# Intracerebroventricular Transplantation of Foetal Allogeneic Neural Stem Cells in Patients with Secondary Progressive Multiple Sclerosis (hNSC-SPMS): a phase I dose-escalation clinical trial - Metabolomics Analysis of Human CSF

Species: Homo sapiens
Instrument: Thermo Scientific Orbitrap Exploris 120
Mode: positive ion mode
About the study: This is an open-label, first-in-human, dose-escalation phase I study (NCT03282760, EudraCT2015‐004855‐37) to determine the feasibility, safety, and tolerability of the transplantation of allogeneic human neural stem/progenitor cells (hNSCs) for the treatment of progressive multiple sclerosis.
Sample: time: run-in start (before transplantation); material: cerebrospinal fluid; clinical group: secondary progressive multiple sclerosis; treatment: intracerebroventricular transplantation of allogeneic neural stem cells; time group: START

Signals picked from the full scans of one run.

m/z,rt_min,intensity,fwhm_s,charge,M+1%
740.8905,2.25,4.1e4,2,2,53
371.2770,2.25,4.0e4,4,-,-
451.2092,2.25,3.3e5,1,1,33
212.2009,2.25,3.2e5,1,-,-
369.2611,2.25,2.2e5,2,1,22
709.1487,2.25,1.7e5,3,1,60
423.1990,2.25,1.5e5,1,-,-
353.2299,2.25,7.7e4,3,-,-
503.0871,2.25,5.8e4,4,-,-
256.2271,2.25,5.5e4,1,-,-
278.2090,2.25,5.2e4,1,-,-
788.1447,2.25,3.8e4,5,-,-
264.0354,2.25,3.6e4,1,-,-
407.1830,2.25,7.1e5,1,-,-
946.2006,2.25,6.9e4,5,-,-
718.8771,2.25,5.4e4,1,2,69
68.9935,2.25,4.8e4,6,-,-
281.1384,2.26,2.7e5,1,-,-
83.0605,2.26,1.9e5,1,-,-
505.0869,2.26,1.4e5,4,1,39
780.1920,2.26,1.1e5,5,-,-
90.0085,2.26,9.8e4,1,-,-
243.0838,2.26,8.9e4,1,-,-
706.1905,2.26,5.4e4,4,-,-
159.9692,2.26,2.0e5,2,-,-
235.1329,2.26,1.9e5,1,-,-
299.0618,2.27,5.7e5,1,-,-
257.1149,2.27,3.1e5,1,-,-
135.0030,2.27,3.1e5,1,-,-
322.0777,2.27,2.1e5,1,-,-
180.9898,2.27,1.6e5,1,-,-
369.0123,2.27,1.5e5,1,-,-
785.1474,2.27,1.4e5,4,1,70
300.0609,2.27,1.0e5,1,-,-
371.3268,2.27,9.9e4,2,1,21
186.9810,2.27,9.0e4,4,-,-
458.9818,2.27,7.6e4,1,-,-
410.0390,2.27,7.6e4,1,-,-
393.3089,2.27,7.2e4,1,-,-
301.0585,2.27,7.0e4,1,-,-
183.9856,2.27,6.0e4,2,-,-
677.3284,2.27,5.9e4,1,-,-
811.6027,2.27,4.1e4,6,-,-
224.0633,2.27,6.7e5,1,-,-
299.0794,2.27,5.8e5,1,-,-
281.0510,2.27,2.5e5,1,-,-
338.0738,2.27,2.2e5,1,-,-
339.0719,2.27,1.8e5,2,-,-
315.0930,2.27,1.4e5,1,-,-
332.1196,2.27,1.4e5,1,-,-
390.9943,2.27,1.4e5,1,-,-
264.0902,2.27,1.2e5,1,-,-
329.2299,2.27,1.0e5,1,-,-
338.1088,2.27,8.9e4,1,-,-
410.0156,2.27,8.3e4,1,-,-
181.9882,2.27,8.3e4,1,-,-
80.9478,2.27,7.3e4,2,-,-
207.0321,2.27,6.7e4,1,-,-
138.9954,2.27,6.7e4,1,-,-
493.0428,2.27,4.9e4,1,-,-
139.9633,2.27,4.8e4,2,-,-
200.0005,2.27,4.4e4,2,-,-
541.0273,2.27,4.0e4,4,-,-
367.2456,2.28,5.9e5,2,1,22
236.1104,2.28,5.5e5,1,-,-
170.0964,2.28,2.0e5,1,-,-
327.2531,2.28,1.6e5,2,1,15
179.1542,2.28,1.6e5,1,-,-
373.2561,2.28,7.0e4,1,-,-
345.2636,2.28,4.5e4,2,-,-
252.1202,2.28,4.2e4,2,-,-
362.2902,2.28,3.9e4,3,-,-
402.3578,2.28,1.3e5,4,1,27
934.2234,2.28,1.3e5,5,-,-
433.0473,2.28,1.2e5,1,-,-
307.1880,2.28,8.6e4,3,-,-
112.0181,2.29,3.8e5,10,-,-
109.0226,2.29,3.0e5,6,-,-
277.1774,2.29,1.8e5,1,-,-
99.0138,2.29,1.1e5,3,-,-
415.0367,2.29,7.6e4,3,-,-
110.5188,2.29,6.8e4,6,-,-
237.1849,2.29,6.4e4,1,-,-
119.0138,2.29,5.3e4,4,-,-
413.0731,2.29,3.9e4,2,-,-
361.2326,2.29,5.1e5,1,-,-
429.2201,2.29,2.3e5,1,-,-
299.2581,2.29,2.1e5,1,-,-
481.0608,2.29,1.8e5,1,-,-
497.2077,2.29,1.2e5,1,-,-
281.2475,2.29,1.1e5,1,-,-
845.1132,2.29,7.7e4,3,1,71
743.3680,2.29,4.3e4,3,-,-
264.0353,2.29,6.1e5,1,-,-
391.0912,2.29,4.5e5,1,-,-
284.5486,2.29,2.9e5,1,-,-
216.9227,2.29,2.8e5,14,-,-
438.5640,2.29,2.3e5,1,-,-
435.0551,2.29,2.0e5,1,-,-
195.1016,2.29,1.8e5,1,-,-
